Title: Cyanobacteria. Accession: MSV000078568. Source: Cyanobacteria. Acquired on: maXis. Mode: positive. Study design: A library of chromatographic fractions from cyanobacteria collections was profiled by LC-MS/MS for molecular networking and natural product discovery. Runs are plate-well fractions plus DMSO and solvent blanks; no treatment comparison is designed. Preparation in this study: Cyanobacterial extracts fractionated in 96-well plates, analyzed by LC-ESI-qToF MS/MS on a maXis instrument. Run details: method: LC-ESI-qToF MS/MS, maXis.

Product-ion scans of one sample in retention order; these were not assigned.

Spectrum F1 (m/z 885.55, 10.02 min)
**big peaks [50-100%]** 495.30
**mid-size peaks [10-50%]** 496.30 413.27 410.47
**small peaks [0-10%]** 414.27 497.31 885.57 226.95 301.14 411.47

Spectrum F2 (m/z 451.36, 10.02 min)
**big peaks [50-100%]** 451.38
**mid-size peaks [10-50%]** 413.27 414.27
**small peaks [0-10%]** 314.50 301.14 361.25 288.92 177.11 205.11 381.30

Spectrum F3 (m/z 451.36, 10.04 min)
**big peaks [50-100%]** 451.38
**mid-size peaks [10-50%]** 413.27
**small peaks [0-10%]** 451.49 366.45 259.02 372.57 158.97 439.71 200.95 257.60

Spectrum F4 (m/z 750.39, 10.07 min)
**big peaks [50-100%]** 709.38
**mid-size peaks [10-50%]** 711.38 710.38 712.38 226.95 693.35 713.38 413.27 414.27
**small peaks [0-10%]** 360.30

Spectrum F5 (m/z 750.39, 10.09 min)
**big peaks [50-100%]** 709.38 711.38 710.38
**mid-size peaks [10-50%]** 712.39 750.41 226.95 695.36
**small peaks [0-10%]** 713.38 711.08 242.92

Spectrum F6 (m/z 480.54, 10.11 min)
**big peaks [50-100%]** 480.55
**small peaks [0-10%]** 172.12 409.41 399.15 442.19 270.32 162.13 413.30 257.31 436.35

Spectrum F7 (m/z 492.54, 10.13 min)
**big peaks [50-100%]** 492.55 226.95 242.28
**mid-size peaks [10-50%]** 490.31 243.29 267.81 455.31 354.90 417.24 463.24

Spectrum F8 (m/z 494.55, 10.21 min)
**big peaks [50-100%]** 494.57
**mid-size peaks [10-50%]** 226.95
**small peaks [0-10%]** 492.55 270.32 158.97 362.92 494.89 492.28 357.16 455.43

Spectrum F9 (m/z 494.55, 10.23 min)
**big peaks [50-100%]** 494.57
**mid-size peaks [10-50%]** 226.95 492.55
**small peaks [0-10%]** 362.92 242.29 489.80 357.13 430.92 494.35 494.46

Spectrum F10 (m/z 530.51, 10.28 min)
**big peaks [50-100%]** 530.53
**mid-size peaks [10-50%]** 226.95 158.96 528.56
**small peaks [0-10%]** 275.62 530.37 451.78 465.36 184.89 175.03

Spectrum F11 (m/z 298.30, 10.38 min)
**big peaks [50-100%]** 298.31
**mid-size peaks [10-50%]** 226.95
**small peaks [0-10%]** 158.97 184.89 74.30 202.90 294.24 116.13 123.61 162.90

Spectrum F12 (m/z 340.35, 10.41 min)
**big peaks [50-100%]** 340.36
**mid-size peaks [10-50%]** 338.34 184.89
**small peaks [0-10%]** 333.48 281.94 157.08 297.15 116.10 273.14 331.92

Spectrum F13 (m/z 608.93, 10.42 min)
**big peaks [50-100%]** 474.91 226.95 336.93 404.93 173.15 283.26 606.37 546.61 538.61 341.38

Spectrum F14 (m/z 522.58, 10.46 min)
**big peaks [50-100%]** 522.60
**small peaks [0-10%]** 184.89 270.32 453.16 519.36 170.91 226.95 158.98 471.21 522.28

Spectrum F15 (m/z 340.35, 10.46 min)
**big peaks [50-100%]** 340.36
**small peaks [0-10%]** 134.09 255.75 340.19 126.13 232.18 315.34 200.20 296.30 314.48

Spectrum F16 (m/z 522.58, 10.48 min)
**big peaks [50-100%]** 522.60
**small peaks [0-10%]** 184.89 320.86 252.88 522.33 155.06 520.56 260.89 476.95 306.29

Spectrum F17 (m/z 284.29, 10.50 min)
**big peaks [50-100%]** 284.29
**small peaks [0-10%]** 226.95 273.21 261.90 220.93 113.13 111.08 118.88 228.23 70.61

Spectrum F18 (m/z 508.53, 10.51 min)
**big peaks [50-100%]** 508.54
**mid-size peaks [10-50%]** 508.57 371.16 506.55 226.95 441.28
**small peaks [0-10%]** 506.26 452.80 197.23 379.35

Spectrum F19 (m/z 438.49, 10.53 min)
**big peaks [50-100%]** 438.50
**small peaks [0-10%]** 371.16 438.24 322.86 346.78 187.23 254.14 290.00 438.63 438.42

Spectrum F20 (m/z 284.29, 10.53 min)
**big peaks [50-100%]** 284.30
**small peaks [0-10%]** 243.27 268.30 259.23 154.88 173.03 214.52 248.83 172.08 238.94

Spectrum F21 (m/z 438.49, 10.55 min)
**big peaks [50-100%]** 438.50
**small peaks [0-10%]** 371.16 438.28 242.28 436.49 372.17 231.19 370.10 248.73 321.86

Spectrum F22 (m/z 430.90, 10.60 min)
**big peaks [50-100%]** 226.95
**mid-size peaks [10-50%]** 158.96 227.96
**small peaks [0-10%]** 429.32 146.10 90.98 320.86 397.07 415.40 428.23

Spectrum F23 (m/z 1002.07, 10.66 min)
**big peaks [50-100%]** 494.56
**mid-size peaks [10-50%]** 226.95 495.57 388.85 362.92 158.97 430.91 376.90 496.58 864.76

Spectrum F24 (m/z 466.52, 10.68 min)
**big peaks [50-100%]** 466.53
**mid-size peaks [10-50%]** 466.31
**small peaks [0-10%]** 466.81 464.52 158.96 466.36 160.24 362.92 332.84 284.83

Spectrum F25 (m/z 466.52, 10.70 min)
**big peaks [50-100%]** 466.53
**mid-size peaks [10-50%]** 226.95 463.79
**small peaks [0-10%]** 464.51 466.82 388.87 434.36 466.21 133.09 340.88

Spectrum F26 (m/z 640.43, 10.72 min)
**big peaks [50-100%]** 640.44
**small peaks [0-10%]** 226.95 283.26 637.97 430.92 640.62 638.62 244.67 489.90 158.96

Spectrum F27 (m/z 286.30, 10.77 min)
**big peaks [50-100%]** 286.31
**mid-size peaks [10-50%]** 284.29 226.95
**small peaks [0-10%]** 158.96 284.33 286.26 125.13 263.09 52.92 153.13

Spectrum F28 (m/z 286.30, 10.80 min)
**big peaks [50-100%]** 286.31
**mid-size peaks [10-50%]** 284.30
**small peaks [0-10%]** 284.33 65.97 103.45 211.90 242.33 286.69 175.12 243.89

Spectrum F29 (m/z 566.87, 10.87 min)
**big peaks [50-100%]** 226.95 362.93 430.91
**mid-size peaks [10-50%]** 294.94 566.62 158.97
**small peaks [0-10%]** 455.31 566.57 566.91 90.98

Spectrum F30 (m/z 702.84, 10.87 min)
**big peaks [50-100%]** 226.95 430.92
**mid-size peaks [10-50%]** 566.90 362.93 498.90 158.96 294.95 494.57
**small peaks [0-10%]** 363.14 702.77

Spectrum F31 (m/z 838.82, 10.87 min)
**big peaks [50-100%]** 226.95
**mid-size peaks [10-50%]** 158.96 566.89 702.86 634.88 362.93 46.19 770.85 430.92 186.14

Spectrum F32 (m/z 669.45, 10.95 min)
**big peaks [50-100%]** 669.46 226.95 362.93
**mid-size peaks [10-50%]** 430.91 669.62 498.90 158.96
**small peaks [0-10%]** 657.94 363.93 481.01

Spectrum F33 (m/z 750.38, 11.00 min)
**big peaks [50-100%]** 709.38 711.38
**mid-size peaks [10-50%]** 710.38 712.38
**small peaks [0-10%]** 226.95 713.38 494.55 446.89 748.86

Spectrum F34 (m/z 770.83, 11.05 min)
**big peaks [50-100%]** 226.95
**mid-size peaks [10-50%]** 430.91 362.92 566.88 634.87 158.96 498.90 566.95 702.89 140.06

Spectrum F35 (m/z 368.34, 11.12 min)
**big peaks [50-100%]** 368.35 282.31 326.34
**mid-size peaks [10-50%]** 308.33 327.34 283.32
**small peaks [0-10%]** 312.33 368.42 324.33

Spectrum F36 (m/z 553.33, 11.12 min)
**big peaks [50-100%]** 497.28
**mid-size peaks [10-50%]** 498.28 499.28 441.21 553.45
**small peaks [0-10%]** 550.62 551.63 282.31 385.15 553.37

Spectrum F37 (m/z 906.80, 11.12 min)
**big peaks [50-100%]** 226.95
**mid-size peaks [10-50%]** 362.92 702.85 840.49 634.87 792.28 903.58 770.85 904.59
**small peaks [0-10%]** 904.72

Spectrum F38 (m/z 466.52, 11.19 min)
**big peaks [50-100%]** 466.53
**mid-size peaks [10-50%]** 464.52 466.47 466.32 466.80 277.37 158.96
**small peaks [0-10%]** 191.84 212.23 389.85

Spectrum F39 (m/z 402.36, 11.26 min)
**big peaks [50-100%]** 402.37
**mid-size peaks [10-50%]** 150.09
**small peaks [0-10%]** 175.96 232.44 385.63 384.23 385.16 301.14 277.17 231.09

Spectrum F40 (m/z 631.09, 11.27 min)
**big peaks [50-100%]** 226.95
**mid-size peaks [10-50%]** 362.93 430.92 158.96 498.90 631.11 227.95 631.45 628.40
**small peaks [0-10%]** 598.41

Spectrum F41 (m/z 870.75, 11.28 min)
**big peaks [50-100%]** 226.95
**mid-size peaks [10-50%]** 430.91 388.86 158.96 634.86 362.92 566.89 228.95 432.91 125.15

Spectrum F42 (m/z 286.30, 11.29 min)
**big peaks [50-100%]** 286.31
**mid-size peaks [10-50%]** 284.30 286.15
**small peaks [0-10%]** 286.27 284.33 217.12 211.90 247.19 98.26 216.93

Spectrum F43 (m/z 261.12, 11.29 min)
**big peaks [50-100%]** 261.13
**mid-size peaks [10-50%]** 259.28 259.12 248.10
**small peaks [0-10%]** 83.39 180.98 170.19 151.04 259.02 169.85

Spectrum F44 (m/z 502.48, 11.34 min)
**big peaks [50-100%]** 502.50
**mid-size peaks [10-50%]** 226.95 184.91 500.34 500.51
**small peaks [0-10%]** 227.95 388.85 389.86 502.44 125.13

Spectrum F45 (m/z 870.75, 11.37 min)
**big peaks [50-100%]** 226.95
**mid-size peaks [10-50%]** 158.96 867.57 430.91 566.90 870.67 362.92 868.58 498.90 397.11

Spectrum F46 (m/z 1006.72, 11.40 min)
**big peaks [50-100%]** 226.95
**mid-size peaks [10-50%]** 362.92 430.92 498.89 294.95 566.89 195.14 845.23 317.70 371.15

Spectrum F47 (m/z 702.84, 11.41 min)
**big peaks [50-100%]** 430.91 698.98 158.96 226.95
**mid-size peaks [10-50%]** 498.89 699.49 362.93 699.99 431.92 566.88

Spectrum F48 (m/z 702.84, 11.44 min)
**big peaks [50-100%]** 430.91 226.95 158.96 699.48 698.99
**mid-size peaks [10-50%]** 362.93 498.90 566.89 294.93 699.99

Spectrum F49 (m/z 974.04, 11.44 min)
**big peaks [50-100%]** 494.56 226.95
**mid-size peaks [10-50%]** 495.57 702.86 838.84 362.93 770.86 430.92 566.89 498.89

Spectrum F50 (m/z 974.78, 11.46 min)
**big peaks [50-100%]** 494.57
**mid-size peaks [10-50%]** 430.92 495.57 226.95 362.92 974.82 498.90 838.84 294.94 770.86

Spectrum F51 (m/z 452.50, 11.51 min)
**big peaks [50-100%]** 452.52
**mid-size peaks [10-50%]** 228.27
**small peaks [0-10%]** 371.15 128.14 385.24 249.47 193.20 256.30 190.98 450.50

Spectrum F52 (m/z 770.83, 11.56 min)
**big peaks [50-100%]** 498.90 226.95 430.92 362.93
**mid-size peaks [10-50%]** 566.89 158.96 634.88 702.86 499.91 568.89

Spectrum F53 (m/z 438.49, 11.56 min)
**big peaks [50-100%]** 438.50
**mid-size peaks [10-50%]** 438.25
**small peaks [0-10%]** 379.27 385.29 371.21 372.16 368.39 281.33 438.28 128.12

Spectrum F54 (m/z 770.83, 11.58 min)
**big peaks [50-100%]** 226.95 498.90
**mid-size peaks [10-50%]** 430.91 566.89 362.93 634.88 499.91 702.86 158.96 227.96

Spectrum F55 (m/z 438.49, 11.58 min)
**big peaks [50-100%]** 438.50
**mid-size peaks [10-50%]** 371.16 438.24
**small peaks [0-10%]** 372.16 438.77 214.25 270.34 436.21 158.96 438.39

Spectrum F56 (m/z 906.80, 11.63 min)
**big peaks [50-100%]** 226.95
**mid-size peaks [10-50%]** 634.88 227.95 430.92 770.86 702.86 362.92 498.91 566.89 158.96

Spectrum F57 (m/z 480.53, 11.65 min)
**big peaks [50-100%]** 480.55 480.52
**mid-size peaks [10-50%]** 229.23 478.51
**small peaks [0-10%]** 256.26 477.49 381.30 269.72 480.36 158.97

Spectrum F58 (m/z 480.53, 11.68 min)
**big peaks [50-100%]** 480.55
**mid-size peaks [10-50%]** 256.26 478.53 461.84
**small peaks [0-10%]** 272.33 184.99 252.88 304.05 228.23 270.00

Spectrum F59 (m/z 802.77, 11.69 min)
**big peaks [50-100%]** 226.95
**mid-size peaks [10-50%]** 362.93 498.91 430.92 158.97 702.86 735.49 566.89 742.48
**small peaks [0-10%]** 215.13

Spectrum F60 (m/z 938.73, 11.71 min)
**big peaks [50-100%]** 226.95
**mid-size peaks [10-50%]** 362.92 430.91 494.56 294.94 770.84 935.88 702.86 303.16 498.90

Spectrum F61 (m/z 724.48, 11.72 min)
**big peaks [50-100%]** 685.43 686.44
**mid-size peaks [10-50%]** 724.51 687.45
**small peaks [0-10%]** 721.47 226.95 646.85 294.93 586.21 158.97

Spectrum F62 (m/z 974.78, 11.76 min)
**big peaks [50-100%]** 226.95
**mid-size peaks [10-50%]** 362.92 430.91 838.84 702.86 770.84 227.95 685.42 634.87 566.88

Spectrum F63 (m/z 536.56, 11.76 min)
**big peaks [50-100%]** 536.57
**mid-size peaks [10-50%]** 495.52
**small peaks [0-10%]** 226.94 494.53 270.32 534.34 536.41 254.28 533.83 231.94

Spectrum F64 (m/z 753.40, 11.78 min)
**big peaks [50-100%]** 685.43 686.44
**mid-size peaks [10-50%]** 709.38 687.44 712.38 226.95 710.38
**small peaks [0-10%]** 711.38 753.43 688.46

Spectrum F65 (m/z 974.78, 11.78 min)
**big peaks [50-100%]** 226.95
**mid-size peaks [10-50%]** 309.13 362.92 838.84 702.86 634.87 311.13 430.91 308.17 906.83

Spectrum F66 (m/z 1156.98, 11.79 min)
**big peaks [50-100%]** 494.56
**mid-size peaks [10-50%]** 495.57 1157.03 226.95
**small peaks [0-10%]** 1156.98 496.58 430.91 498.90 685.43

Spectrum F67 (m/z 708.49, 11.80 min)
**big peaks [50-100%]** 708.51 663.45 495.27
**mid-size peaks [10-50%]** 664.46 551.33 496.27 439.20 607.39
**small peaks [0-10%]** 552.33 665.46

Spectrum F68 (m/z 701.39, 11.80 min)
**big peaks [50-100%]** 701.41 226.95
**mid-size peaks [10-50%]** 158.96 430.92 362.93 698.99 698.48 498.89 566.89 634.88

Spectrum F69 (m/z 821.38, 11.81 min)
**big peaks [50-100%]** 685.43
**mid-size peaks [10-50%]** 686.44
**small peaks [0-10%]** 157.08 687.44 488.33 226.95 161.11 362.92 635.88 163.16

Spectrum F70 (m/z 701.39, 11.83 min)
**big peaks [50-100%]** 701.41 430.92 226.95
**mid-size peaks [10-50%]** 698.99 362.93 158.96 498.90 566.89 431.92
**small peaks [0-10%]** 539.02

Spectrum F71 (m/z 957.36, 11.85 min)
**big peaks [50-100%]** 226.95
**mid-size peaks [10-50%]** 294.94 685.44 297.25 362.92 935.59 430.91 186.39 271.98 156.98

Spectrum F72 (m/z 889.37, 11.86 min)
**big peaks [50-100%]** 226.95
**mid-size peaks [10-50%]** 158.96 685.43 221.08 190.90 507.60 494.57 143.08 311.94 80.37

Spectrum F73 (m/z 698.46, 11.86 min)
**big peaks [50-100%]** 226.95 430.92 566.89
**mid-size peaks [10-50%]** 698.49 362.93 498.90 634.87 696.68 311.29 312.50

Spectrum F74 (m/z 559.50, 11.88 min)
**big peaks [50-100%]** 559.51
**mid-size peaks [10-50%]** 559.56 559.38 216.92 354.89
**small peaks [0-10%]** 526.32 281.29 308.29 290.97 522.98

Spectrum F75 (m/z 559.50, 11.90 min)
**big peaks [50-100%]** 559.58
**mid-size peaks [10-50%]** 226.98
**small peaks [0-10%]** 559.44 514.02 326.91 559.90 218.94 516.58 556.88 357.20

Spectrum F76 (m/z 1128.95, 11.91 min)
**big peaks [50-100%]** 466.59
**mid-size peaks [10-50%]** 467.59 226.98 468.60
**small peaks [0-10%]** 294.97 1129.09 80.68 362.97 906.93 363.97

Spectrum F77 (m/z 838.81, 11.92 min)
**big peaks [50-100%]** 226.98
**mid-size peaks [10-50%]** 566.95 158.98 702.95 430.96 634.95 362.97 498.95 770.94
**small peaks [0-10%]** 173.10

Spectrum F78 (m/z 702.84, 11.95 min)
**big peaks [50-100%]** 226.95 430.91 158.96
**mid-size peaks [10-50%]** 362.93 566.89 702.49 698.98 431.91 498.90
**small peaks [0-10%]** 227.96

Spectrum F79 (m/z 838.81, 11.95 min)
**big peaks [50-100%]** 226.95
**mid-size peaks [10-50%]** 362.92 430.92 566.89 634.88 702.87 158.96 770.85 498.90
**small peaks [0-10%]** 703.87

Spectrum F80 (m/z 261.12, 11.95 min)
**big peaks [50-100%]** 261.13
**small peaks [0-10%]** 259.15 259.02 259.12 213.74 169.88 109.05 119.08 190.98 259.29

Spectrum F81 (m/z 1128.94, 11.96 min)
**big peaks [50-100%]** 466.54
**mid-size peaks [10-50%]** 467.54 464.52
**small peaks [0-10%]** 760.90 299.06 379.93 469.55 515.88 1030.25 404.91

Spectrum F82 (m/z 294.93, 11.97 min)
**big peaks [50-100%]** 158.97 226.95
**mid-size peaks [10-50%]** 293.25 160.13
**small peaks [0-10%]** 295.16 293.14 141.14 147.16 118.25 146.71

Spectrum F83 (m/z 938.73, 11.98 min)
**big peaks [50-100%]** 226.95
**mid-size peaks [10-50%]** 430.92 362.93 770.86 566.89 498.90 634.88 702.87 868.67 158.03

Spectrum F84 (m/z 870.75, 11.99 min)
**big peaks [50-100%]** 226.95
**mid-size peaks [10-50%]** 430.91 566.89 867.58 870.72 568.88 870.66 362.93 329.25 371.18

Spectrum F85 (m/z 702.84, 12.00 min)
**big peaks [50-100%]** 430.91
**mid-size peaks [10-50%]** 226.95 498.90 362.93 158.96 566.89
**small peaks [0-10%]** 702.49 431.92 634.87 698.98

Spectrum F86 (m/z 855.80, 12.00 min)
**big peaks [50-100%]** 226.95
**mid-size peaks [10-50%]** 430.91 294.94 431.92 494.58 853.55 853.83 855.82 719.86 645.54

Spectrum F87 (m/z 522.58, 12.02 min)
**big peaks [50-100%]** 522.59
**small peaks [0-10%]** 520.57 268.30 270.31 254.70 191.93 479.00 480.51 252.77 519.57

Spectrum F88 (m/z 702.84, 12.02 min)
**big peaks [50-100%]** 226.95 430.91
**mid-size peaks [10-50%]** 158.96 566.89 362.93 498.89 699.48 294.93
**small peaks [0-10%]** 634.86 227.95

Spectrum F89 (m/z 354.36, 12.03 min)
**big peaks [50-100%]** 354.37
**mid-size peaks [10-50%]** 266.31 113.92 143.95 258.31
**small peaks [0-10%]** 253.20 335.83 337.35 233.97 299.31

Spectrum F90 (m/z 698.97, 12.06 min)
**big peaks [50-100%]** 226.95 430.91
**mid-size peaks [10-50%]** 158.96 362.93 566.88 294.94 634.88 498.91 699.00
**small peaks [0-10%]** 311.29

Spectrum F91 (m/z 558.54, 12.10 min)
**big peaks [50-100%]** 558.56
**mid-size peaks [10-50%]** 226.95
**small peaks [0-10%]** 555.85 362.92 118.13 519.78 554.86 488.89 353.08 430.92

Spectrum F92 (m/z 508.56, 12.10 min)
**big peaks [50-100%]** 508.58
**mid-size peaks [10-50%]** 506.55
**small peaks [0-10%]** 256.30 464.51 248.89 434.79 140.96 226.25 270.32 360.81

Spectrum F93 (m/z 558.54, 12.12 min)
**big peaks [50-100%]** 558.56
**mid-size peaks [10-50%]** 226.95 216.92 556.36 555.56
**small peaks [0-10%]** 362.93 556.54 132.22 505.96 555.40

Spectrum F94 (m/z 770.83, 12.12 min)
**big peaks [50-100%]** 226.95
**mid-size peaks [10-50%]** 158.96 430.91 362.92 566.89 498.90 634.88 227.95
**small peaks [0-10%]** 568.90 753.53

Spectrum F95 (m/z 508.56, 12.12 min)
**big peaks [50-100%]** 508.58
**mid-size peaks [10-50%]** 506.56
**small peaks [0-10%]** 506.52 464.52 270.31 372.20 453.79 508.84 254.28 323.98

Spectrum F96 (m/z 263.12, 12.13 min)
**big peaks [50-100%]** 261.13 263.13
**mid-size peaks [10-50%]** 263.20
**small peaks [0-10%]** 246.94 118.93 229.85 160.83 104.86 129.99 162.76

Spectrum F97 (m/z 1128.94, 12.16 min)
**big peaks [50-100%]** 466.53
**mid-size peaks [10-50%]** 467.54 226.95 430.91 362.93 158.96
**small peaks [0-10%]** 1128.97 1072.26 651.86 422.93

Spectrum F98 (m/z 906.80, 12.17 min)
**big peaks [50-100%]** 226.95 430.91
**mid-size peaks [10-50%]** 770.85 158.97 362.92 634.88 702.86 498.91 566.89 431.92

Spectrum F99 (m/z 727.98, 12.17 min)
**big peaks [50-100%]** 685.44
**mid-size peaks [10-50%]** 686.44 687.44

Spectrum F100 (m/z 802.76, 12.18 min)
**big peaks [50-100%]** 226.95
**mid-size peaks [10-50%]** 430.91 158.96 146.12 498.90 566.89 362.93 136.12 308.89 137.11
